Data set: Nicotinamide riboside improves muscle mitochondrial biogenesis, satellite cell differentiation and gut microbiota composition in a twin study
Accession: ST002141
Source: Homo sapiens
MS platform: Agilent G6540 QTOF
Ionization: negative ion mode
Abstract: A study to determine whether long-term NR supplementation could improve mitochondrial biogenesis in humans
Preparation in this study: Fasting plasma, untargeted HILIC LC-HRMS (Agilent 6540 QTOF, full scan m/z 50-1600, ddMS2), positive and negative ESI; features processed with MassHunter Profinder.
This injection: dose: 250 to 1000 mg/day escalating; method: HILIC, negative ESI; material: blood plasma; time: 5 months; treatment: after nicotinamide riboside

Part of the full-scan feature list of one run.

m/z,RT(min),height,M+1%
382.997,7.30,7.9e2,-
294.986,7.31,1.2e3,-
432.997,7.31,9.5e2,-
316.989,7.31,9.2e2,-
588.992,7.31,9.2e2,-
384.993,7.32,1.1e3,-
506.997,7.32,9.0e2,-
468.992,7.32,8.4e2,-
312.990,7.32,7.8e2,-
439.000,7.32,7.7e2,-
565.002,7.34,8.2e2,-
464.997,7.34,8.1e2,-
859.005,7.35,8.4e2,-
322.992,7.35,8.2e2,-
346.993,7.35,7.7e2,-
424.990,7.36,8.5e2,-
484.995,7.36,8.0e2,-
343.993,7.37,8.9e2,-
630.999,7.37,8.4e2,-
490.995,7.37,7.8e2,-
473.002,7.37,7.7e2,-
512.993,7.38,8.6e2,-
515.002,7.38,8.0e2,-
396.992,7.38,7.8e2,-
546.996,7.39,8.6e2,-
511.003,7.39,8.2e2,-
633.001,7.39,8.1e2,-
629.002,7.39,8.0e2,-
366.991,7.39,7.9e2,-
268.986,7.40,1.1e3,-
344.985,7.40,8.9e2,-
378.996,7.40,7.9e2,-
449.001,7.40,7.9e2,-
408.992,7.41,1.2e3,-
582.998,7.41,9.0e2,-
452.998,7.41,9.0e2,-
488.989,7.42,9.9e2,-
484.996,7.42,8.2e2,-
581.001,7.42,7.6e2,-
412.993,7.43,8.3e2,-
454.997,7.44,8.9e2,-
722.998,7.44,8.0e2,-
390.995,7.45,8.8e2,-
489.001,7.45,8.2e2,-
402.994,7.45,8.2e2,-
384.994,7.47,8.2e2,-
652.995,7.48,9.1e2,-
456.993,7.48,8.2e2,-
455.005,7.49,1.0e3,-
350.993,7.49,9.2e2,-
566.999,7.50,8.4e2,-
526.998,7.50,8.3e2,-
370.993,7.50,8.2e2,-
352.994,7.51,1.0e3,-
341.000,7.51,8.3e2,-
414.994,7.51,7.8e2,-
356.994,7.52,1.1e3,-
294.983,7.53,8.9e2,-
272.960,7.56,8.6e2,-
434.991,7.57,7.9e2,-
424.992,7.58,9.5e2,-
162.839,7.59,1.2e3,-
160.842,7.60,9.0e2,-
247.002,7.60,8.5e2,-
276.992,7.63,1.0e3,-
530.993,7.64,8.5e2,-
518.994,7.64,8.3e2,-
368.991,7.64,7.9e2,-
262.994,7.64,7.6e2,-
218.988,7.65,8.6e2,-
472.996,7.66,9.5e2,-
350.997,7.66,8.4e2,-
368.986,7.67,1.0e3,-
318.992,7.67,8.2e2,-
423.002,7.67,7.8e2,-
386.992,7.68,8.1e2,-
228.991,7.68,7.9e2,-
406.991,7.68,7.7e2,-
586.993,7.69,8.3e2,-
506.996,7.69,7.8e2,-
438.999,7.69,7.7e2,-
230.989,7.70,9.5e2,-
314.990,7.70,9.1e2,-
322.995,7.70,8.6e2,-
574.999,7.70,8.0e2,-
540.989,7.70,7.9e2,-
568.998,7.70,7.9e2,-
522.994,7.70,7.9e2,-
554.997,7.72,1.0e3,-
356.995,7.73,1.1e3,-
470.993,7.73,8.0e2,-
566.995,7.73,7.9e2,-
565.001,7.75,8.7e2,-
482.993,7.75,8.5e2,-
500.995,7.75,8.4e2,-
236.980,7.75,7.9e2,-
649.001,7.75,7.7e2,-
776.994,7.76,8.6e2,-
530.997,7.76,8.0e2,-
132.868,7.78,9.3e2,-
338.993,7.78,9.3e2,-
434.994,7.78,8.8e2,-
406.994,7.78,8.7e2,-
302.989,7.80,8.8e2,-
611.001,7.80,8.3e2,-
572.996,7.81,8.0e2,-
350.993,7.82,8.6e2,-
450.994,7.83,9.9e2,-
368.999,7.83,8.8e2,-
468.990,7.84,8.6e2,-
384.996,7.84,8.0e2,-
424.988,7.84,7.9e2,-
524.998,7.85,8.8e2,-
440.994,7.85,7.8e2,-
294.985,7.86,1.0e3,-
368.993,7.88,9.0e2,-
466.996,7.88,8.2e2,-
432.994,7.88,8.1e2,-
438.996,7.88,7.8e2,-
537.003,7.88,7.6e2,-
276.993,7.89,1.1e3,-
447.000,7.89,8.4e2,-
420.996,7.89,8.4e2,-
336.991,7.89,8.1e2,-
570.985,7.89,7.9e2,-
390.998,7.90,8.5e2,-
519.000,7.90,8.0e2,-
614.999,7.90,8.0e2,-
346.814,7.93,8.3e2,-
336.860,7.94,9.6e2,-
416.997,7.96,8.7e2,-
342.989,7.96,8.5e2,-
677.002,7.96,7.7e2,-
308.998,7.97,1.1e3,-
356.999,7.97,8.5e2,-
306.998,7.97,8.3e2,-
405.000,7.97,8.0e2,-
446.993,7.98,8.2e2,-
406.995,7.98,8.1e2,-
440.995,7.98,7.9e2,-
415.001,7.98,7.9e2,-
422.999,7.99,8.1e2,-
849.009,7.99,7.9e2,-
410.993,7.99,7.9e2,-
390.996,8.00,8.0e2,-
549.000,8.00,7.9e2,-
358.995,8.01,1.1e3,-
218.989,8.01,1.0e3,-
402.993,8.01,8.0e2,-
458.994,8.01,7.7e2,-
338.996,8.02,1.0e3,-
502.997,8.02,8.3e2,-
478.994,8.02,7.8e2,-
350.991,8.03,9.0e2,-
637.005,8.03,8.5e2,-
244.990,8.04,9.5e2,-
274.994,8.04,8.1e2,-
372.999,8.05,1.1e3,-
294.984,8.06,8.8e2,-
356.994,8.06,8.4e2,-
392.998,8.07,9.6e2,-
250.994,8.08,8.0e2,-
314.990,8.09,9.8e2,-
472.998,8.11,1.0e3,-
502.858,8.12,8.2e2,-
497.003,8.12,7.9e2,-
318.985,8.13,7.8e2,-
492.993,8.15,9.4e2,-
297.000,8.16,7.8e2,-
731.013,8.16,7.7e2,-
540.993,8.17,8.7e2,-
356.996,8.18,9.4e2,-
388.994,8.18,8.0e2,-
422.999,8.19,7.6e2,-
134.866,8.21,8.7e2,-
438.994,8.21,7.8e2,-
256.984,8.21,7.8e2,-
564.994,8.22,9.1e2,-
470.995,8.22,8.5e2,-
244.987,8.24,1.0e3,-
488.996,8.24,7.8e2,-
408.995,8.25,8.7e2,-
350.994,8.25,7.9e2,-
396.992,8.27,9.8e2,-
324.993,8.28,9.7e2,-
575.000,8.29,7.7e2,-
416.998,8.30,8.5e2,-
432.997,8.30,7.7e2,-
118.992,8.30,7.6e2,-
368.991,8.31,8.9e2,-
344.984,8.32,8.3e2,-
697.005,8.32,7.8e2,-
426.984,8.33,1.2e3,-
376.990,8.33,9.4e2,-
160.842,8.34,8.1e2,-
474.997,8.35,8.4e2,-
374.989,8.36,1.0e3,-
384.994,8.36,1.0e3,-
456.995,8.38,9.1e2,-
92.007,8.38,8.8e2,-
318.985,8.38,8.3e2,-
643.008,8.38,8.3e2,-
294.985,8.39,1.0e3,-
547.001,8.39,8.9e2,-
344.988,8.39,8.1e2,-
468.994,8.40,9.8e2,-
631.007,8.44,8.3e2,-
574.994,8.44,7.9e2,-
336.991,8.44,7.8e2,-
783.006,8.44,7.8e2,-
472.999,8.44,7.7e2,-
376.991,8.48,8.1e2,-
350.990,8.49,8.9e2,-
268.988,8.49,8.7e2,-
439.000,8.49,8.7e2,-
586.997,8.49,8.0e2,-
406.994,8.51,8.5e2,-
516.997,8.51,8.2e2,-
380.999,8.52,8.8e2,-
484.994,8.52,8.3e2,-
340.999,8.53,9.0e2,-
308.998,8.54,9.2e2,-
450.995,8.54,8.7e2,-
554.996,8.55,8.3e2,-
420.997,8.55,8.1e2,-
280.987,8.57,7.9e2,-
682.999,8.58,8.5e2,-
584.997,8.58,8.3e2,-
318.993,8.59,8.5e2,-
244.985,8.59,7.8e2,-
324.990,8.60,9.9e2,-
396.992,8.60,8.8e2,-
356.996,8.60,8.6e2,-
276.993,8.61,1.1e3,-
250.996,8.61,9.3e2,-
522.993,8.61,9.0e2,-
570.999,8.61,8.0e2,-
625.003,8.61,8.0e2,-
575.000,8.61,8.0e2,-
458.990,8.62,8.4e2,-
424.991,8.62,8.3e2,-
350.990,8.62,8.0e2,-
338.990,8.63,7.8e2,-
418.987,8.65,8.7e2,-
268.987,8.65,8.4e2,-
374.994,8.66,9.1e2,-
472.992,8.66,8.2e2,-
420.996,8.67,7.8e2,-
470.996,8.68,7.7e2,-
506.993,8.69,8.8e2,-
502.995,8.69,8.1e2,-
518.990,8.70,9.2e2,-
504.998,8.70,8.9e2,-
402.996,8.70,7.6e2,-
350.989,8.71,9.8e2,-
320.997,8.71,9.3e2,-
633.000,8.71,8.5e2,-
615.007,8.72,7.8e2,-
440.996,8.73,1.0e3,-
396.993,8.73,8.3e2,-
556.999,8.73,8.2e2,-
500.997,8.74,8.4e2,-
513.003,8.74,8.3e2,-
451.000,8.74,7.7e2,-
346.993,8.75,8.6e2,-
356.992,8.76,8.8e2,-
324.993,8.76,8.0e2,-
486.996,8.77,8.6e2,-
616.998,8.78,9.0e2,-
259.000,8.78,8.2e2,-
408.993,8.80,1.0e3,-
350.995,8.80,8.0e2,-
380.996,8.81,8.6e2,-
318.986,8.82,9.2e2,-
300.992,8.82,8.9e2,-
547.002,8.82,8.3e2,-
482.999,8.83,8.8e2,-
226.993,8.83,8.6e2,-
528.994,8.83,8.1e2,-
244.988,8.83,7.9e2,-
767.007,8.86,8.1e2,-
418.996,8.87,9.0e2,-
488.995,8.87,8.6e2,-
424.989,8.87,8.4e2,-
373.004,8.88,8.6e2,-
314.990,8.88,8.1e2,-
487.002,8.89,9.4e2,-
180.990,8.89,7.8e2,-
465.001,8.90,8.1e2,-
437.000,8.91,8.6e2,-
566.998,8.91,8.4e2,-
326.989,8.92,9.2e2,-
456.997,8.92,9.0e2,-
452.997,8.92,9.0e2,-
294.987,8.92,8.1e2,-
406.998,8.92,7.8e2,-
490.996,8.93,8.3e2,-
582.994,8.93,7.8e2,-
356.997,8.94,8.8e2,-
432.996,8.95,8.1e2,-
336.991,8.95,8.0e2,-
675.002,8.95,7.8e2,-
507.001,8.98,9.0e2,-
434.993,8.98,8.3e2,-
454.998,8.98,7.7e2,-
226.993,8.99,1.0e3,-
448.994,9.00,8.7e2,-
416.998,9.00,8.2e2,-
318.988,9.01,8.1e2,-
228.991,9.01,8.0e2,-
514.997,9.01,8.0e2,-
679.000,9.02,8.5e2,-
528.990,9.02,7.7e2,-
426.985,9.03,7.9e2,-
390.998,9.04,1.0e3,-
321.000,9.04,8.3e2,-
338.991,9.04,8.1e2,-
619.000,9.04,7.8e2,-
324.994,9.05,8.9e2,-
572.993,9.06,9.0e2,-
466.994,9.06,8.6e2,-
545.001,9.06,8.0e2,-
701.000,9.07,7.7e2,-
430.998,9.09,9.7e2,-
446.999,9.09,8.2e2,-
577.004,9.09,8.1e2,-
456.991,9.09,8.0e2,-
218.989,9.10,9.6e2,-
374.990,9.12,1.2e3,-
350.991,9.12,9.8e2,-
588.995,9.12,9.7e2,-
489.000,9.12,7.9e2,-
534.996,9.13,8.3e2,-
386.991,9.13,7.9e2,-
555.004,9.14,1.0e3,-
324.991,9.14,8.4e2,-
508.991,9.14,8.4e2,-
533.001,9.15,8.0e2,-
356.992,9.15,7.8e2,-
134.865,9.16,7.7e2,-
226.995,9.17,8.4e2,-
669.001,9.18,8.2e2,-
306.999,9.19,9.6e2,-
326.991,9.20,9.2e2,-
500.996,9.20,8.8e2,-
276.993,9.21,1.2e3,-
679.005,9.21,7.9e2,-
440.995,9.22,1.0e3,-
432.994,9.23,8.6e2,-
422.998,9.23,8.2e2,-
580.999,9.24,8.6e2,-
524.996,9.24,8.3e2,-
376.989,9.25,1.0e3,-
296.997,9.25,7.8e2,-
466.995,9.29,8.6e2,-
394.997,9.29,7.7e2,-
424.990,9.30,9.5e2,-
344.992,9.30,8.3e2,-
418.993,9.31,1.1e3,-
350.989,9.31,8.9e2,-
522.999,9.31,8.9e2,-
378.998,9.31,8.2e2,-
486.995,9.31,7.7e2,-
436.995,9.31,7.7e2,-
502.994,9.32,1.0e3,-
506.996,9.33,8.2e2,-
356.991,9.34,1.0e3,-
386.993,9.34,1.0e3,-
400.986,9.34,9.6e2,-
308.998,9.35,1.2e3,-
508.994,9.35,8.7e2,-
354.991,9.35,8.1e2,-
437.003,9.35,7.9e2,-
244.989,9.35,7.9e2,-
540.996,9.36,9.5e2,-
520.999,9.36,7.6e2,-
564.995,9.37,8.7e2,-
336.988,9.38,7.8e2,-
715.001,9.39,7.7e2,-
416.995,9.39,7.6e2,-
452.994,9.40,9.7e2,-
455.003,9.41,9.2e2,-
561.000,9.41,7.8e2,-
566.995,9.42,8.1e2,-
474.996,9.42,8.0e2,-
268.985,9.43,8.9e2,-
432.999,9.43,8.0e2,-
472.998,9.46,9.3e2,-
326.992,9.48,1.1e3,-
356.997,9.48,1.1e3,-
503.001,9.48,8.4e2,-
587.007,9.48,7.7e2,-
526.997,9.49,8.3e2,-
450.994,9.50,1.0e3,-
484.999,9.50,8.9e2,-
582.998,9.53,8.9e2,-
308.995,9.53,8.4e2,-
226.993,9.54,8.8e2,-
673.004,9.54,7.8e2,-
244.990,9.56,8.3e2,-
